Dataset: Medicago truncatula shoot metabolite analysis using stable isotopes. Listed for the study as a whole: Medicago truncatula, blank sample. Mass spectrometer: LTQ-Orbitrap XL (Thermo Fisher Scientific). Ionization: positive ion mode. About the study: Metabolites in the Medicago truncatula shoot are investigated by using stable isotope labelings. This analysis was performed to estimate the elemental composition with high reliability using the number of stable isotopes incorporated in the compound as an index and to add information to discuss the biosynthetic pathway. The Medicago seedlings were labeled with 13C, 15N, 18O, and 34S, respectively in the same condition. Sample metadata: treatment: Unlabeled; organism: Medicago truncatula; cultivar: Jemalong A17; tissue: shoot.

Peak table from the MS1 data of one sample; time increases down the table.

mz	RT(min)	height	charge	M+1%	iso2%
153.076	6.36	2.4e5	-	-	-
135.065	6.36	2.3e5	-	-	-
300.059	6.36	1.5e5	-	-	-
214.059	6.36	1.4e5	-	-	-
179.070	6.36	1.2e5	1	9	20
360.150	6.36	1.2e5	-	-	-
289.103	6.39	4.4e5	1	11	-
153.128	6.39	1.4e5	1	12	-
180.087	6.39	1.1e5	-	-	-
135.040	6.42	4.4e5	-	-	-
352.340	6.42	2.7e5	-	-	-
177.087	6.42	2.6e5	-	-	-
149.045	6.42	1.9e5	-	-	-
205.082	6.44	2.6e5	-	-	-
351.224	6.44	1.1e5	-	-	-
144.618	6.47	5.5e5	-	-	-
146.081	6.47	4.6e5	1	6	4
324.115	6.47	2.4e5	1	7	-
322.136	6.47	1.5e5	-	-	-
280.125	6.47	1.5e5	-	-	-
177.049	6.47	1.0e5	-	-	-
222.120	6.49	2.2e5	-	-	-
900.260	6.49	1.5e5	2	68	-
1409.446	6.49	1.2e5	-	-	-
354.114	6.52	5.2e5	-	-	-
969.309	6.52	4.1e5	2	73	-
175.108	6.52	3.7e5	-	-	-
391.073	6.52	3.5e5	1	7	9
1079.318	6.52	3.2e5	1	28	-
1057.838	6.52	2.6e5	2	101	-
1095.293	6.52	2.6e5	1	28	11
1233.392	6.52	2.6e5	1	53	-
1145.365	6.52	2.1e5	-	-	-
947.308	6.52	2.1e5	2	60	-
988.287	6.52	1.8e5	-	-	-
1035.336	6.52	1.8e5	2	77	-
919.238	6.52	1.4e5	1	24	-
881.783	6.52	1.4e5	2	123	-
1076.315	6.52	1.3e5	-	-	-
1123.363	6.52	1.1e5	2	99	-
567.119	6.54	4.1e5	1	13	-
195.088	6.54	4.0e5	-	-	-
263.088	6.54	3.2e5	1	12	-
743.173	6.54	2.8e5	1	14	-
255.119	6.54	2.2e5	-	-	-
593.216	6.54	1.1e5	-	-	-
485.171	6.54	9.9e4	-	-	-
378.137	6.57	4.4e5	1	13	-
358.103	6.57	2.0e5	-	-	-
391.064	6.57	1.6e5	-	-	-
275.124	6.59	4.0e5	1	13	-
182.048	6.59	2.4e5	-	-	-
413.055	6.59	1.6e5	-	-	-
429.029	6.59	1.2e5	-	-	-
134.064	6.62	2.8e5	-	-	-
331.150	6.62	2.5e5	-	-	-
252.974	6.62	1.6e5	-	-	-
152.584	6.64	6.2e5	-	-	-
237.000	6.64	1.8e5	-	-	-
235.165	6.64	1.2e5	-	-	-
519.179	6.67	4.3e5	1	17	-
143.082	6.67	2.4e5	-	-	-
167.092	6.67	2.1e5	-	-	-
129.582	6.67	1.0e5	-	-	-
129.066	6.69	3.0e5	-	-	-
171.017	6.72	2.7e5	-	-	-
221.077	6.72	2.7e5	-	-	-
228.108	6.72	1.9e5	-	-	-
155.043	6.72	1.9e5	-	-	-
119.107	6.72	1.1e5	-	-	-
134.081	6.74	5.1e5	-	-	-
335.106	6.77	7.0e5	1	9	18
181.033	6.77	6.7e5	-	-	-
116.070	6.77	6.1e5	-	-	-
291.105	6.77	4.5e5	-	-	-
339.077	6.77	4.1e5	-	-	-
334.122	6.77	4.0e5	-	-	-
475.140	6.77	3.9e5	-	-	-
374.166	6.77	3.4e5	1	11	-
493.151	6.77	3.2e5	-	-	-
355.052	6.77	2.8e5	-	-	-
671.140	6.77	2.6e5	-	-	-
513.096	6.77	2.2e5	-	-	-
497.122	6.77	2.1e5	-	-	-
449.149	6.77	2.1e5	-	-	-
315.129	6.77	2.0e5	1	11	-
257.047	6.77	2.0e5	-	-	-
321.104	6.77	1.9e5	-	-	-
332.155	6.77	1.9e5	-	-	-
655.166	6.77	1.8e5	-	-	-
633.184	6.77	1.6e5	-	-	-
219.027	6.77	1.5e5	-	-	-
160.048	6.77	1.5e5	-	-	-
518.171	6.77	1.4e5	-	-	-
734.127	6.77	1.3e5	-	-	-
353.085	6.77	1.2e5	-	-	-
395.095	6.77	1.2e5	-	-	-
576.082	6.77	1.2e5	-	-	-
214.051	6.77	1.1e5	-	-	-
418.038	6.77	1.1e5	-	-	-
379.121	6.77	1.0e5	-	-	-
447.182	6.77	9.7e4	-	-	-
331.100	6.80	4.6e5	-	-	-
166.053	6.80	3.2e5	-	-	-
127.050	6.80	2.3e5	-	-	-
203.053	6.80	1.8e5	-	-	-
222.080	6.80	1.4e5	-	-	-
489.115	6.80	1.3e5	-	-	-
240.090	6.82	5.5e5	1	9	-
218.114	6.82	4.7e5	-	-	-
255.108	6.82	2.4e5	-	-	-
272.134	6.82	2.3e5	-	-	-
305.109	6.82	1.6e5	-	-	-
349.111	6.82	1.6e5	-	-	-
293.064	6.82	1.5e5	-	-	-
387.161	6.82	1.5e5	-	-	-
155.045	6.82	1.2e5	-	-	-
206.085	6.85	4.9e5	-	-	-
144.066	6.85	4.7e5	-	-	-
291.069	6.85	4.0e5	-	-	-
307.043	6.85	3.9e5	-	-	-
231.134	6.85	2.3e5	-	-	-
157.061	6.85	1.7e5	-	-	-
334.136	6.85	1.6e5	-	-	-
217.082	6.85	1.5e5	-	-	-
292.125	6.85	1.3e5	-	-	-
427.131	6.85	1.1e5	-	-	-
541.161	6.85	1.1e5	-	-	-
162.076	6.88	6.8e5	-	-	-
251.076	6.88	6.7e5	1	11	-
170.056	6.88	5.0e5	-	-	-
238.092	6.88	2.7e5	-	-	-
184.072	6.88	2.3e5	-	-	-
269.087	6.88	2.2e5	-	-	-
515.173	6.88	2.1e5	-	-	-
339.115	6.88	1.8e5	-	-	-
401.141	6.88	1.7e5	-	-	-
582.207	6.88	1.6e5	-	-	-
427.077	6.88	1.2e5	-	-	-
441.101	6.88	1.0e5	-	-	-
857.290	6.88	9.9e4	-	-	-
576.226	6.90	6.7e5	1	23	-
861.296	6.90	6.1e5	1	33	-
504.193	6.90	6.0e5	1	20	-
817.295	6.90	5.5e5	1	35	9
195.088	6.90	5.4e5	-	-	-
886.316	6.90	3.7e5	-	-	-
382.146	6.90	3.6e5	-	-	-
490.178	6.90	3.0e5	-	-	-
918.343	6.90	2.5e5	1	33	-
157.097	6.90	2.2e5	-	-	-
783.218	6.90	2.0e5	1	27	-
360.160	6.90	1.5e5	-	-	-
360.142	6.90	1.2e5	-	-	-
218.066	6.90	1.1e5	-	-	-
362.098	6.93	6.4e5	2	25	-
1049.340	6.93	6.2e5	1	39	15
280.085	6.93	5.9e5	-	-	-
1386.502	6.93	5.7e5	1	58	20
1065.314	6.93	3.8e5	1	46	16
198.097	6.93	2.5e5	-	-	-
116.043	6.93	2.4e5	-	-	-
418.156	6.93	2.2e5	1	13	-
730.299	6.93	2.1e5	-	-	-
1159.412	6.93	2.1e5	1	39	16
277.092	6.93	1.8e5	-	-	-
180.087	6.93	1.6e5	-	-	-
148.097	6.93	1.4e5	-	-	-
487.167	6.93	1.3e5	-	-	-
436.343	6.93	1.1e5	-	-	-
1391.458	6.93	1.0e5	-	-	-
127.039	6.96	5.7e5	1	7	-
704.215	6.96	4.8e5	2	54	-
361.135	6.96	4.7e5	-	-	-
204.087	6.96	3.7e5	-	-	-
270.119	6.96	3.2e5	-	-	-
485.199	6.96	2.9e5	-	-	-
875.273	6.96	2.9e5	2	77	-
259.082	6.96	2.8e5	-	-	-
143.082	6.96	2.2e5	-	-	-
1027.358	6.96	2.0e5	-	-	-
522.204	6.96	1.7e5	-	-	-
200.044	6.96	1.3e5	-	-	-
360.138	6.96	1.2e5	-	-	-
145.061	6.96	1.1e5	-	-	-
164.092	6.96	1.0e5	-	-	-
134.045	6.96	1.0e5	-	-	-
241.103	6.96	9.8e4	-	-	-
211.552	7.00	2.3e5	2	19	-
504.153	7.00	1.7e5	-	-	-
786.184	7.00	1.0e5	-	-	-
432.172	7.00	9.6e4	-	-	-
417.172	7.02	6.6e5	-	-	-
649.217	7.02	6.1e5	1	24	9
986.379	7.02	4.1e5	-	-	-
627.235	7.02	3.9e5	1	23	-
187.108	7.02	3.5e5	-	-	-
105.055	7.02	3.1e5	-	-	-
447.172	7.02	2.6e5	-	-	-
665.191	7.02	2.5e5	-	-	-
547.236	7.02	2.5e5	-	-	-
461.173	7.02	1.9e5	1	15	-
465.182	7.02	1.9e5	-	-	-
330.176	7.02	1.7e5	-	-	-
303.066	7.02	1.4e5	-	-	-
189.040	7.05	2.7e5	-	-	-
190.119	7.05	2.3e5	-	-	-
599.240	7.05	1.8e5	-	-	-
322.150	7.05	1.0e5	-	-	-
353.085	7.08	6.7e5	1	13	-
297.085	7.08	5.6e5	-	-	-
110.060	7.08	4.6e5	-	-	-
447.183	7.08	4.2e5	-	-	-
672.257	7.08	3.7e5	1	20	-
139.052	7.08	3.6e5	-	-	-
679.228	7.08	2.2e5	1	26	-
657.246	7.08	1.8e5	-	-	-
502.154	7.08	1.5e5	-	-	-
491.184	7.08	1.3e5	-	-	-
241.155	7.08	1.0e5	-	-	-
160.037	7.10	5.8e5	-	-	-
138.062	7.10	3.8e5	-	-	-
138.047	7.10	3.6e5	-	-	-
176.092	7.10	3.3e5	-	-	-
434.133	7.10	2.4e5	-	-	-
152.071	7.10	2.3e5	-	-	-
218.077	7.10	1.1e5	-	-	-
489.168	7.10	9.6e4	-	-	-
125.986	7.13	1.0e5	-	-	-
324.060	7.13	1.0e5	-	-	-
335.064	7.16	6.3e5	-	-	-
130.086	7.16	3.7e5	-	-	-
240.090	7.16	3.3e5	-	-	-
199.044	7.16	1.5e5	-	-	-
215.018	7.16	1.2e5	-	-	-
306.049	7.18	3.6e5	-	-	-
471.096	7.18	2.0e5	-	-	-
305.135	7.18	1.7e5	-	-	-
173.042	7.18	1.7e5	-	-	-
167.092	7.18	1.5e5	-	-	-
346.171	7.18	1.4e5	-	-	-
351.127	7.18	1.2e5	-	-	-
351.069	7.21	4.1e5	-	-	-
281.150	7.21	3.5e5	-	-	-
258.097	7.21	2.8e5	-	-	-
263.088	7.21	2.8e5	-	-	-
445.167	7.21	2.7e5	-	-	-
473.082	7.21	2.5e5	-	-	-
329.145	7.21	1.9e5	-	-	-
143.034	7.21	1.6e5	-	-	-
610.220	7.21	1.4e5	-	-	-
161.056	7.21	1.4e5	-	-	-
399.081	7.21	1.3e5	-	-	-
517.225	7.21	1.2e5	-	-	-
126.066	7.21	1.1e5	-	-	-
584.204	7.21	1.1e5	-	-	-
239.114	7.21	1.0e5	-	-	-
129.055	7.23	5.7e5	-	-	-
211.081	7.23	5.2e5	-	-	-
431.188	7.23	5.0e5	-	-	-
203.103	7.23	3.8e5	-	-	-
445.193	7.23	3.7e5	-	-	-
335.095	7.23	3.7e5	-	-	-
306.130	7.23	3.1e5	-	-	-
349.111	7.23	2.6e5	-	-	-
235.093	7.23	2.5e5	-	-	-
112.076	7.23	2.3e5	-	-	-
536.165	7.23	2.2e5	-	-	-
203.053	7.23	2.0e5	-	-	-
210.061	7.23	2.0e5	-	-	-
256.139	7.23	1.9e5	-	-	-
489.113	7.23	1.9e5	-	-	-
384.150	7.23	1.8e5	-	-	-
286.114	7.23	1.8e5	-	-	-
365.085	7.23	1.7e5	-	-	-
170.034	7.23	1.6e5	-	-	-
129.102	7.23	1.5e5	-	-	-
355.033	7.23	1.4e5	-	-	-
117.055	7.23	1.3e5	-	-	-
475.189	7.23	1.2e5	-	-	-
326.145	7.23	1.2e5	-	-	-
179.055	7.23	1.1e5	-	-	-
446.187	7.23	1.0e5	-	-	-
357.151	7.23	1.0e5	-	-	-
459.183	7.23	9.9e4	-	-	-
403.135	7.26	6.8e5	1	14	-
263.099	7.26	6.7e5	-	-	-
212.113	7.26	6.7e5	-	-	-
101.060	7.26	6.3e5	-	-	-
204.087	7.26	6.1e5	1	18	-
198.088	7.26	5.9e5	-	-	-
205.118	7.26	5.5e5	-	-	-
295.103	7.26	5.3e5	-	-	-
195.086	7.26	5.0e5	-	-	-
119.070	7.26	5.0e5	-	-	-
247.079	7.26	4.3e5	-	-	-
221.077	7.26	4.2e5	-	-	-
105.055	7.26	4.1e5	-	-	-
284.124	7.26	4.1e5	-	-	-
471.209	7.26	4.0e5	-	-	-
244.093	7.26	4.0e5	-	-	-
255.098	7.26	3.9e5	1	22	-
249.072	7.26	3.8e5	-	-	-
312.131	7.26	3.4e5	-	-	-
263.053	7.26	3.4e5	-	-	-
210.080	7.26	3.4e5	-	-	-
354.025	7.26	3.3e5	-	-	-
284.098	7.26	2.8e5	-	-	-
624.235	7.26	2.5e5	-	-	-
275.070	7.26	2.5e5	-	-	-
607.209	7.26	2.5e5	-	-	-
313.113	7.26	2.4e5	-	-	-
245.060	7.26	2.3e5	-	-	-
371.114	7.26	2.2e5	-	-	-
332.562	7.26	2.2e5	-	-	-
344.192	7.26	2.1e5	-	-	-
123.055	7.26	2.1e5	-	-	-
305.087	7.26	2.0e5	-	-	-
267.073	7.26	2.0e5	-	-	-
374.166	7.26	2.0e5	-	-	-
277.103	7.26	1.9e5	-	-	-
325.044	7.26	1.8e5	-	-	-
288.108	7.26	1.8e5	-	-	-
165.076	7.26	1.7e5	-	-	-
124.039	7.26	1.7e5	-	-	-
221.059	7.26	1.7e5	-	-	-
314.145	7.26	1.6e5	-	-	-
206.102	7.26	1.4e5	-	-	-
102.091	7.26	1.4e5	-	-	-
200.499	7.26	1.4e5	-	-	-
146.045	7.26	1.4e5	-	-	-
112.051	7.26	1.3e5	-	-	-
187.108	7.26	1.3e5	-	-	-
622.220	7.26	1.3e5	-	-	-
182.058	7.26	1.2e5	-	-	-
203.066	7.26	1.2e5	-	-	-
188.623	7.26	1.1e5	-	-	-
270.155	7.26	1.1e5	-	-	-
231.098	7.26	1.1e5	-	-	-
188.633	7.26	1.0e5	-	-	-
188.615	7.26	9.9e4	-	-	-
356.119	7.28	4.7e5	-	-	-
269.123	7.28	4.5e5	-	-	-
282.101	7.28	4.4e5	-	-	-
338.102	7.28	4.3e5	-	-	-
265.092	7.28	4.2e5	-	-	-
207.080	7.28	3.7e5	-	-	-
361.054	7.28	3.6e5	-	-	-
517.188	7.28	3.5e5	-	-	-
217.068	7.28	3.3e5	-	-	-
177.040	7.28	3.0e5	-	-	-
175.072	7.28	3.0e5	-	-	-
303.167	7.28	2.8e5	-	-	-
238.092	7.28	2.7e5	-	-	-
174.040	7.28	2.6e5	-	-	-
152.057	7.28	2.5e5	-	-	-
148.072	7.28	2.5e5	-	-	-
219.098	7.28	2.5e5	-	-	-
175.060	7.28	2.3e5	-	-	-
107.070	7.28	2.2e5	-	-	-
332.109	7.28	2.2e5	-	-	-
339.092	7.28	2.2e5	-	-	-
208.064	7.28	2.2e5	-	-	-
197.048	7.28	2.0e5	-	-	-
189.076	7.28	1.7e5	-	-	-
464.188	7.28	1.6e5	-	-	-
547.199	7.28	1.6e5	-	-	-
283.102	7.28	1.6e5	-	-	-
222.080	7.28	1.6e5	-	-	-
174.088	7.28	1.5e5	-	-	-
368.156	7.28	1.4e5	-	-	-
667.170	7.28	1.4e5	-	-	-
343.106	7.28	1.3e5	-	-	-
233.042	7.28	1.2e5	-	-	-
171.065	7.28	1.2e5	-	-	-
313.150	7.28	1.2e5	-	-	-
128.071	7.28	1.1e5	-	-	-
214.032	7.28	1.1e5	-	-	-
321.059	7.28	1.1e5	-	-	-
683.144	7.28	1.1e5	-	-	-
188.629	7.28	1.0e5	-	-	-
166.084	7.28	9.9e4	-	-	-
286.150	7.30	4.9e5	-	-	-
112.087	7.30	4.7e5	-	-	-
345.080	7.30	3.6e5	-	-	-
279.157	7.30	3.3e5	-	-	-
328.161	7.30	2.8e5	-	-	-
305.084	7.30	2.0e5	-	-	-
271.177	7.30	1.9e5	-	-	-
400.182	7.30	1.9e5	-	-	-
173.092	7.30	1.7e5	-	-	-
182.081	7.30	1.5e5	-	-	-
132.113	7.30	1.3e5	-	-	-
455.151	7.30	1.2e5	-	-	-
456.172	7.30	1.1e5	-	-	-
128.082	7.30	1.0e5	-	-	-
440.177	7.33	2.9e5	-	-	-
291.105	7.33	2.1e5	-	-	-
282.120	7.33	1.5e5	-	-	-
233.113	7.33	1.4e5	-	-	-
